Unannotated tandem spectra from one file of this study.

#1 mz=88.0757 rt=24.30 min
strong (>30%): 88.0756
medium (5-30%): 70.0651
